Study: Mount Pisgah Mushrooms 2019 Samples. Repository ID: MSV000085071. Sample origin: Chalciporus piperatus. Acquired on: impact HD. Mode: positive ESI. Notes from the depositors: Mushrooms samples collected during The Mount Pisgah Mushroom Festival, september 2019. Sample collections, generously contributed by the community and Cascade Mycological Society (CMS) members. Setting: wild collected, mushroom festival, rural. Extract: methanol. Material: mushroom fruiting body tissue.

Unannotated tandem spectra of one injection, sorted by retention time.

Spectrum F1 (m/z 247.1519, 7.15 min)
mass | height %
124.0613 | 100
144.0588 | 33
172.0930 | 23
131.0474 | 15
157.0671 | 13
173.0947 | 10
146.0362 | 7
158.0745 | 7
171.0754 | 7
148.0648 | 6
115.0251 | 6
137.0773 | 5
130.0406 | 5
170.0744 | 5
165.0911 | 5
80.9170 | 5
230.1405 | 4

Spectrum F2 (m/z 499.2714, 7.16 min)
mass | height %
499.2690 | 100
236.1366 | 20
497.3782 | 12
496.2558 | 6
365.0912 | 5
172.0942 | 5
176.0416 | 5
338.2635 | 5
184.0370 | 5
134.9776 | 5

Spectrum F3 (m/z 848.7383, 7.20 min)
mass | height %
848.7377 | 100
587.5191 | 10
586.5032 | 10
498.3746 | 8
365.0959 | 6
584.4875 | 6
480.3677 | 6
568.4930 | 5
845.0856 | 4
236.1322 | 4
500.3785 | 4
846.0765 | 3
585.4924 | 3
599.4952 | 2
152.0644 | 2
845.5606 | 2
845.6155 | 2

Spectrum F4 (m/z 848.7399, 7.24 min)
mass | height %
848.7404 | 100
586.5007 | 19
845.0846 | 14
498.3749 | 11
845.5925 | 10
587.5003 | 9
584.4879 | 9
846.7240 | 4
236.1304 | 4
365.0990 | 3
846.5894 | 3
588.5154 | 3
587.5584 | 3
845.5127 | 3
482.3701 | 2
568.4939 | 2
677.4706 | 2
844.8862 | 2

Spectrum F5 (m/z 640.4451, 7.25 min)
mass | height %
640.4440 | 100
173.1313 | 3
115.0850 | 2
365.0942 | 2
638.5473 | 1
185.1145 | 1
343.2166 | 1
231.1809 | 1
165.0655 | 1
503.3553 | 1
133.9941 | 1
637.3524 | 1
159.1087 | 1
221.0961 | 1
309.3145 | 1

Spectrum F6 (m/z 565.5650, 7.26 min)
mass | height %
310.2990 | 100
282.2666 | 91
283.2701 | 34
311.3054 | 28
299.2934 | 22
327.3240 | 20
281.2813 | 18
309.3141 | 15
328.3271 | 9
300.2961 | 7
565.5633 | 7
312.3046 | 5
132.0800 | 4

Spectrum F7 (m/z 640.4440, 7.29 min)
mass | height %
640.4429 | 100
365.0971 | 11
637.3937 | 3
327.3263 | 3
310.2979 | 3
122.0716 | 2
244.1527 | 2
587.5447 | 2
277.0868 | 2
233.1606 | 2

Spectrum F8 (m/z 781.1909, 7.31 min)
mass | height %
781.1922 | 100
184.0541 | 13
355.0559 | 4
365.0981 | 4
357.0648 | 4
373.1043 | 4
356.0646 | 3
86.0675 | 3
372.0912 | 3
643.5355 | 3
285.9978 | 3
777.5143 | 3
146.9600 | 3
739.4307 | 2
587.5565 | 2
779.5087 | 2
125.0706 | 2
301.0519 | 2

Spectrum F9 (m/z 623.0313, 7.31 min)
mass | height %
623.0326 | 100
540.0061 | 76
477.9861 | 33
558.0158 | 24
475.9895 | 16
393.9657 | 16
455.9857 | 12
415.9702 | 12
413.9680 | 9
541.0093 | 8
331.9435 | 8
457.9777 | 6
289.9278 | 6
478.9779 | 6
351.9500 | 6
310.2984 | 4

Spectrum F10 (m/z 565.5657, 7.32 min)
mass | height %
310.3003 | 100
282.2668 | 99
327.3278 | 27
283.2697 | 24
309.3155 | 23
311.3013 | 23
299.2932 | 22
281.2829 | 18
565.5649 | 13
328.3286 | 7
300.2974 | 6

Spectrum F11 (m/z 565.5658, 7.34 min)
mass | height %
282.2662 | 100
310.3001 | 98
327.3260 | 27
299.2945 | 23
311.3020 | 22
281.2812 | 22
283.2726 | 21
309.3145 | 17
565.5688 | 10
300.2987 | 5

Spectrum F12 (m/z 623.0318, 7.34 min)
mass | height %
623.0323 | 100
540.0023 | 82
477.9873 | 30
558.0148 | 28
455.9849 | 21
475.9911 | 16
393.9616 | 16
415.9713 | 12
413.9669 | 9
541.0095 | 9
351.9510 | 8
289.9303 | 7
353.9486 | 7
331.9407 | 6
299.2918 | 5
329.9488 | 5
282.2673 | 5
287.9362 | 4

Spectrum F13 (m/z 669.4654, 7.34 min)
mass | height %
669.4670 | 100
622.0314 | 7
173.1358 | 3
565.5688 | 3
429.2777 | 2
282.2690 | 2
176.0471 | 2
537.5391 | 1
299.2931 | 1
575.5059 | 1
365.0995 | 1
307.1471 | 1
573.4779 | 1
115.0843 | 1
218.0591 | 1
233.1531 | 1
667.4284 | 1
666.5150 | 1

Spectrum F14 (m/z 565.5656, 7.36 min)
mass | height %
310.2999 | 100
282.2661 | 90
299.2937 | 25
327.3256 | 24
311.3037 | 24
281.2827 | 21
283.2698 | 21
309.3142 | 16
565.5638 | 7
300.2975 | 5
328.3278 | 5

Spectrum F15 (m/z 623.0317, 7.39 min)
mass | height %
623.0316 | 100
540.0037 | 93
477.9840 | 34
558.0148 | 31
413.9692 | 16
393.9634 | 14
475.9915 | 14
455.9796 | 13
415.9661 | 11
331.9479 | 9
541.0083 | 8
351.9499 | 6
282.2650 | 6
457.9776 | 6
310.2970 | 6
565.5650 | 5
373.9525 | 5
478.9867 | 5

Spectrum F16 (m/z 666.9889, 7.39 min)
mass | height %
173.1338 | 100
622.0350 | 80
115.0835 | 51
231.1754 | 50
664.9448 | 47
665.4512 | 44
565.5734 | 35
185.1116 | 29
623.0281 | 28
665.2806 | 28
664.4505 | 25
343.2113 | 25
663.4515 | 23
341.1967 | 23
601.4257 | 22
174.1350 | 21
495.2697 | 21
324.1064 | 21

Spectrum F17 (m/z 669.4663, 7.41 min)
mass | height %
669.4670 | 100
622.0250 | 6
173.1334 | 4
115.0853 | 2
573.4839 | 1
666.4381 | 1
575.4996 | 1
365.0958 | 1
667.4176 | 1
231.1799 | 1
429.2840 | 1
667.6904 | 1
371.2356 | 1
244.1424 | 1
297.1208 | 1
325.9859 | 1
299.2932 | 1
667.3456 | 1

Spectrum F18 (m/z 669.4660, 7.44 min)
mass | height %
669.4652 | 100
622.0252 | 8
573.4825 | 4
173.1311 | 4
667.2453 | 2
365.0888 | 2
366.1154 | 2
565.5586 | 2
479.2115 | 2
235.1185 | 2
251.0791 | 2
575.4988 | 2
194.0554 | 2
320.9416 | 2
667.4426 | 2
327.3250 | 1
242.0881 | 1
353.1485 | 1

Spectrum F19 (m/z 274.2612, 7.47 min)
mass | height %
274.2603 | 100
88.0458 | 11
114.0647 | 9
96.0509 | 8
256.2508 | 8
102.0614 | 7
132.0602 | 7
191.0691 | 7
200.0875 | 6
106.0607 | 6
230.1236 | 6
202.0521 | 5
232.1061 | 5
230.2321 | 5
117.0473 | 5
122.0356 | 5

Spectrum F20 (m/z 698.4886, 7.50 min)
mass | height %
698.4894 | 100
599.5063 | 13
173.1334 | 8
365.0949 | 6
597.4818 | 6
695.4694 | 5
600.5014 | 4
575.5029 | 4
479.2122 | 2
696.4446 | 2
120.9412 | 2
370.1862 | 2
695.3906 | 2
576.5104 | 2
367.1067 | 2
255.1420 | 2
263.2245 | 2
132.0788 | 2

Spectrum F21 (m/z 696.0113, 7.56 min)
mass | height %
599.5024 | 100
173.1326 | 88
597.4881 | 87
600.5183 | 60
337.2633 | 58
115.0845 | 47
120.9386 | 39
575.5113 | 35
598.4843 | 33
576.4976 | 31
282.2707 | 29
365.0957 | 27
595.4836 | 27
231.1824 | 25
364.2768 | 25
117.0650 | 24
693.4610 | 23
429.2836 | 23

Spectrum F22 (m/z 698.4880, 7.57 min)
mass | height %
698.4875 | 100
599.5046 | 5
597.4801 | 3
173.1342 | 3
695.4628 | 2
696.4614 | 2
115.0841 | 2
600.5082 | 2
365.0927 | 2
576.5049 | 2
231.1835 | 2
598.4864 | 2
282.2676 | 1
575.5121 | 1
601.5081 | 1
181.0719 | 1
679.4439 | 1
134.9762 | 1

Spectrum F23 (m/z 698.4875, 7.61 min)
mass | height %
698.4868 | 100
597.4888 | 12
599.5009 | 11
365.0971 | 6
575.4974 | 6
600.5057 | 5
695.4694 | 5
576.5046 | 4
429.2731 | 3
598.4864 | 3
695.5744 | 3
176.0494 | 3
696.4455 | 3
196.8451 | 3
675.4104 | 3
115.0851 | 2
565.5595 | 2
231.1781 | 2

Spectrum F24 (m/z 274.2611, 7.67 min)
mass | height %
274.2604 | 100
114.0641 | 24
117.0433 | 15
256.2450 | 12
106.0608 | 10
230.1265 | 9
96.0527 | 7
135.0577 | 7
102.0619 | 6
254.2330 | 6
145.0403 | 6
218.0881 | 6
257.2571 | 6
188.0965 | 5
209.1129 | 5
173.0765 | 5
148.0708 | 5

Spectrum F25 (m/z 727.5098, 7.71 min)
mass | height %
727.5096 | 100
685.4360 | 9
173.1327 | 4
686.4351 | 3
115.0886 | 2
184.9622 | 2
214.1342 | 1
243.1615 | 1
137.0341 | 1
218.0576 | 1
429.2780 | 1
176.0486 | 1
353.2017 | 1
181.0630 | 1
687.4490 | 1
725.4487 | 1
122.0690 | 1
725.5130 | 1

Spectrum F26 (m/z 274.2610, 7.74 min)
mass | height %
274.2598 | 100
256.2478 | 22
106.0596 | 11
114.0655 | 8
102.0638 | 7
147.0812 | 7
117.0421 | 6
254.2328 | 6
230.1257 | 6
224.1261 | 6
230.2310 | 5
100.0475 | 5
209.1005 | 5
84.0513 | 5
88.0451 | 5
105.0428 | 5
121.0378 | 5
242.1386 | 4

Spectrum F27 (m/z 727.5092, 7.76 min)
mass | height %
727.5074 | 100
685.4362 | 9
686.4416 | 4
115.0876 | 3
214.1376 | 3
365.0954 | 3
173.1329 | 2
176.0091 | 2
724.4738 | 2
185.1150 | 2
291.2064 | 1
437.1837 | 1
117.0629 | 1
597.9299 | 1
354.0050 | 1
399.2164 | 1
665.4572 | 1
551.3304 | 1

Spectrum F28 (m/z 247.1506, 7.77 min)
mass | height %
124.0617 | 100
172.0892 | 26
131.0476 | 20
144.0573 | 18
157.0670 | 16
148.0630 | 13
165.0903 | 12
143.0488 | 9
107.0471 | 8
173.0909 | 7
120.0547 | 7
146.0359 | 6
132.0533 | 6
188.0527 | 6
156.0570 | 5
129.0436 | 5

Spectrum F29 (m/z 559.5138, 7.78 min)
mass | height %
559.5143 | 100
557.4305 | 15
184.9601 | 8
365.0950 | 7
80.9173 | 6
557.4966 | 5
191.0090 | 4
176.0108 | 3
184.8685 | 3
116.9693 | 3
83.0525 | 3
95.0552 | 3
197.0572 | 3

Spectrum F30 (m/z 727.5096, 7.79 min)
mass | height %
727.5071 | 100
685.4384 | 23
686.4387 | 18
173.1320 | 6
176.0438 | 6
724.4543 | 5
725.5167 | 4
115.0856 | 4
216.9065 | 4
725.4734 | 4
437.1752 | 4
725.5861 | 4
223.8658 | 4
501.4556 | 3
365.1047 | 3
204.0455 | 3
319.2208 | 3
627.4642 | 3

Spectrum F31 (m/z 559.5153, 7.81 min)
mass | height %
559.5147 | 100
557.4385 | 11
192.9872 | 6
184.9595 | 6
365.1000 | 5
158.9449 | 4
200.9561 | 4
181.0645 | 3
164.9054 | 3
557.5017 | 3
389.1780 | 3
556.4099 | 3

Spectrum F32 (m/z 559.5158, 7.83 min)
mass | height %
559.5141 | 100
557.4328 | 19
184.9589 | 8
365.1011 | 7
184.8709 | 5
176.0450 | 4
323.1299 | 4
473.3808 | 4
397.0385 | 3
423.1212 | 3
123.0096 | 3

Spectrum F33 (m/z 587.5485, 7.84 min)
mass | height %
587.5471 | 100
365.0948 | 5
184.9597 | 3
585.5259 | 2
200.9564 | 2
346.9572 | 2
204.0417 | 2
164.9915 | 2
236.9796 | 2
248.0714 | 2
585.4443 | 2
242.8289 | 2
386.1987 | 2

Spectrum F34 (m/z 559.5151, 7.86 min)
mass | height %
559.5161 | 100
557.4451 | 11
203.0363 | 7
200.9537 | 6
218.0623 | 5
130.9842 | 4
557.3700 | 3
133.9940 | 3
346.9680 | 3
221.0070 | 3
381.1838 | 3
239.1105 | 3

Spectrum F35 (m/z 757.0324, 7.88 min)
mass | height %
757.0332 | 100
184.0503 | 10
173.1336 | 6
599.5026 | 4
365.1000 | 4
600.5150 | 4
755.5272 | 4
176.0439 | 3
754.5657 | 3
214.1390 | 3
601.5144 | 2
755.4872 | 2
433.2078 | 2
216.9042 | 2
160.9939 | 2
429.2859 | 2
693.4612 | 2
597.4905 | 2

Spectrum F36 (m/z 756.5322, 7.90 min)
mass | height %
756.5317 | 100
173.1304 | 4
600.5100 | 3
365.0912 | 3
599.5021 | 3
115.0864 | 2
237.0912 | 2
214.1365 | 2
753.6051 | 2
337.2668 | 2
523.0056 | 1
671.5243 | 1
280.0159 | 1
189.0291 | 1
277.1726 | 1
437.1498 | 1
446.8127 | 1
437.1858 | 1

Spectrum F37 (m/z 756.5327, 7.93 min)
mass | height %
756.5331 | 100
365.1024 | 4
599.5106 | 4
184.0555 | 4
173.1368 | 3
162.0263 | 2
231.1780 | 2
337.2660 | 2
371.2330 | 2
115.0847 | 2
753.6588 | 2
665.3953 | 2
601.5236 | 2
174.1387 | 2
437.1884 | 2
184.9598 | 1
176.0086 | 1
719.2534 | 1

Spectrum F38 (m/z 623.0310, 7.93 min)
mass | height %
623.0333 | 100
540.0036 | 84
558.0173 | 37
477.9811 | 36
475.9867 | 17
393.9697 | 11
455.9884 | 11
331.9431 | 10
415.9630 | 9
621.4154 | 9
176.0462 | 8
413.9706 | 8
541.0104 | 8
184.9601 | 7
289.9285 | 7
373.9628 | 7
620.4413 | 7
200.9554 | 6

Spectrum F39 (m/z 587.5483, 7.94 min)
mass | height %
587.5492 | 100
365.0936 | 5
184.9590 | 4
459.3222 | 2
237.0930 | 2
162.0322 | 2
585.3045 | 2
245.9914 | 2
200.9586 | 2
585.5198 | 2
231.0157 | 2
158.9405 | 2
176.0428 | 2

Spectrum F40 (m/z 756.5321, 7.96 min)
mass | height %
756.5334 | 100
184.0539 | 7
173.1339 | 6
599.5056 | 6
754.5101 | 4
365.0948 | 3
231.1792 | 3
752.9898 | 3
754.6362 | 3
753.4016 | 3
600.5012 | 2
122.0716 | 2
753.5197 | 2
415.0601 | 2
81.0013 | 2
319.2112 | 2
619.8975 | 2
192.9924 | 2

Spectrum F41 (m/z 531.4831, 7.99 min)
mass | height %
531.4837 | 100
365.0960 | 20
203.0302 | 5
184.9605 | 5
200.9581 | 5
365.1870 | 4
213.9882 | 4
176.0434 | 4
529.3645 | 4
366.1038 | 3
197.0597 | 3
86.0692 | 3
90.9461 | 3
176.0053 | 3

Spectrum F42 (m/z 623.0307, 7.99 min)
mass | height %
540.0042 | 100
623.0330 | 99
477.9843 | 46
558.0123 | 26
393.9626 | 22
455.9854 | 17
413.9685 | 16
475.9864 | 14
541.0032 | 9
621.4169 | 8
395.9587 | 8
176.0441 | 7
331.9426 | 6
184.9611 | 6
620.4390 | 6
415.9633 | 6
353.9448 | 6
287.9344 | 5

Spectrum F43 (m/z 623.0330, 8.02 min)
mass | height %
623.0294 | 100
540.0033 | 81
558.0157 | 29
477.9861 | 24
475.9914 | 17
393.9630 | 17
455.9832 | 15
541.0030 | 11
413.9695 | 10
415.9703 | 8
351.9434 | 7
331.9415 | 7
289.9329 | 7
457.9778 | 5
620.4061 | 5
269.9262 | 5
620.4424 | 5
291.9244 | 5

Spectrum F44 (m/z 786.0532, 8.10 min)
mass | height %
786.0533 | 100
184.0525 | 22
173.1332 | 7
362.9615 | 4
369.2623 | 3
81.0004 | 3
338.0436 | 3
162.0266 | 3
783.6156 | 3
388.9772 | 3
741.4380 | 2
782.5823 | 2
727.6281 | 2
430.8025 | 2
783.7205 | 2
549.3004 | 2
118.0576 | 2
185.0549 | 2

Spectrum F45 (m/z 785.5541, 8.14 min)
mass | height %
785.5530 | 100
184.0528 | 18
783.5678 | 5
173.1353 | 3
782.5143 | 3
739.4305 | 3
437.1905 | 3
185.0567 | 3
185.1186 | 3
782.5798 | 3
783.7151 | 3
243.1578 | 2
137.0378 | 2
255.1036 | 2
95.0924 | 2
176.0434 | 2
366.0927 | 2
783.2175 | 2

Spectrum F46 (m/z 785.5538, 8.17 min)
mass | height %
785.5536 | 100
184.0540 | 25
782.5695 | 9
783.5843 | 7
115.0856 | 6
231.1799 | 5
783.3519 | 4
124.0623 | 4
783.6508 | 4
781.7220 | 4
783.1852 | 4
739.4214 | 3
173.1314 | 3
184.9622 | 3
192.9874 | 3
777.6034 | 3
133.9926 | 3

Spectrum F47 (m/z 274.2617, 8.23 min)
mass | height %
274.2614 | 100
114.0654 | 14
106.0606 | 13
256.2511 | 12
230.2298 | 10
191.0669 | 7
117.0449 | 6
205.0847 | 5
172.0526 | 5
254.2285 | 5

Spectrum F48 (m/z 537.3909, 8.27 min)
mass | height %
537.3948 | 100
282.2643 | 31
200.9589 | 9
184.9587 | 8
283.2634 | 5
535.2668 | 5
341.1935 | 4
176.0452 | 4
204.0433 | 4
311.2793 | 3
265.0674 | 3
133.9972 | 3
451.2194 | 3
362.9602 | 3
197.0585 | 3

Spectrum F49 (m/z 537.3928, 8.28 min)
mass | height %
537.3938 | 100
282.2663 | 15
184.9605 | 6
283.2685 | 6
176.0459 | 5
256.2497 | 4
203.0415 | 4
535.3225 | 3
175.0105 | 3
200.9602 | 3
535.2462 | 3
499.2668 | 3
281.2888 | 3
158.9424 | 3
105.0425 | 2
264.2486 | 2
297.0193 | 2
184.8728 | 2

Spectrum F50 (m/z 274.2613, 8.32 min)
mass | height %
274.2608 | 100
256.2492 | 20
88.0458 | 15
254.2314 | 12
96.0529 | 10
114.0635 | 9
173.0736 | 8
233.1192 | 5
80.9171 | 5
106.0570 | 5
205.0854 | 5
243.1180 | 5
107.0438 | 5
119.0643 | 5
133.0431 | 5

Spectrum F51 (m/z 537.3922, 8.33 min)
mass | height %
537.3935 | 100
282.2654 | 4
184.9591 | 2
369.2004 | 2
341.1964 | 2
499.2664 | 1
299.2935 | 1
535.2680 | 1
283.2699 | 1
133.9937 | 1
309.0882 | 1
256.2496 | 1
535.4400 | 1
176.0411 | 1
311.2879 | 1
264.2558 | 1
237.0917 | 1
184.8739 | 1

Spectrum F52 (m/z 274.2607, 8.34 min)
mass | height %
274.2602 | 100
114.0670 | 15
106.0592 | 14
256.2446 | 13
88.0460 | 10
173.0763 | 8
96.0525 | 7
254.2389 | 6
82.9154 | 5
91.0225 | 4
117.0443 | 4
230.2348 | 4
105.0409 | 4
70.0348 | 4
257.2500 | 4
215.1213 | 4
148.0670 | 4

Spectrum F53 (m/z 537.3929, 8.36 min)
mass | height %
537.3915 | 100
282.2655 | 12
184.9606 | 11
256.2466 | 4
311.2830 | 4
176.0453 | 3
133.9910 | 3
158.9398 | 3
535.3434 | 3
218.0577 | 3
341.1931 | 3
499.2728 | 3
200.9563 | 2
283.2648 | 2
365.0989 | 2
535.2560 | 2
281.2852 | 2
161.9916 | 2

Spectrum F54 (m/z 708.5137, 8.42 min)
mass | height %
551.3273 | 100
663.4521 | 96
607.3920 | 87
495.2595 | 82
664.4579 | 51
552.3306 | 48
608.3917 | 45
496.2670 | 32
439.1979 | 24
665.4628 | 12
176.0446 | 11
609.4043 | 11
705.4953 | 10
553.3323 | 9
497.2690 | 9
181.0620 | 6
338.0130 | 6
706.5124 | 6

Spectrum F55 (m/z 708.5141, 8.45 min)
mass | height %
607.3908 | 100
663.4535 | 91
551.3240 | 83
495.2622 | 75
552.3283 | 53
608.3978 | 41
664.4598 | 33
496.2679 | 21
439.1963 | 11
665.4651 | 7
553.3266 | 7
609.4017 | 7
184.9576 | 6
705.5053 | 6
192.9910 | 5
497.2652 | 5
204.0415 | 4
440.2045 | 4

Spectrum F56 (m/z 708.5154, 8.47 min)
mass | height %
551.3276 | 100
607.3905 | 98
495.2647 | 82
663.4557 | 81
552.3322 | 43
608.3945 | 41
664.4594 | 34
496.2693 | 17
439.2006 | 12
665.4621 | 11
609.3965 | 10
553.3335 | 4
705.5016 | 4

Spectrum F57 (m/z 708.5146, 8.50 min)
mass | height %
551.3274 | 100
607.3920 | 95
495.2627 | 79
663.4555 | 77
608.3953 | 49
664.4583 | 42
552.3300 | 40
496.2664 | 24
439.1971 | 13
665.4567 | 8
553.3325 | 7
609.3996 | 6
497.2713 | 5

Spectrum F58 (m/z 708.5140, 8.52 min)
mass | height %
607.3913 | 100
551.3280 | 88
495.2623 | 86
663.4540 | 61
608.3932 | 41
664.4570 | 36
496.2676 | 35
552.3301 | 33
439.1960 | 13
665.4656 | 10
609.3956 | 8
553.3320 | 5

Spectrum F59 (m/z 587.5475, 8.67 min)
mass | height %
587.5483 | 100
184.9590 | 10
459.3216 | 5
176.0476 | 4
133.9936 | 3
365.1007 | 3
200.9551 | 3
437.2029 | 2
338.0449 | 2
585.3062 | 2
338.9273 | 2
283.2637 | 2
585.5008 | 2
198.9761 | 2
585.3783 | 2
176.0089 | 2
585.5471 | 2

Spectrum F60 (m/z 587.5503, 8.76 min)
mass | height %
587.5478 | 100
184.9604 | 16
176.0445 | 8
585.5458 | 5
162.0313 | 5
200.9564 | 4
365.0981 | 3
282.2686 | 3
133.9949 | 3
233.0916 | 3
529.4266 | 3
283.1086 | 2
585.3018 | 2
218.0652 | 2
252.9535 | 2
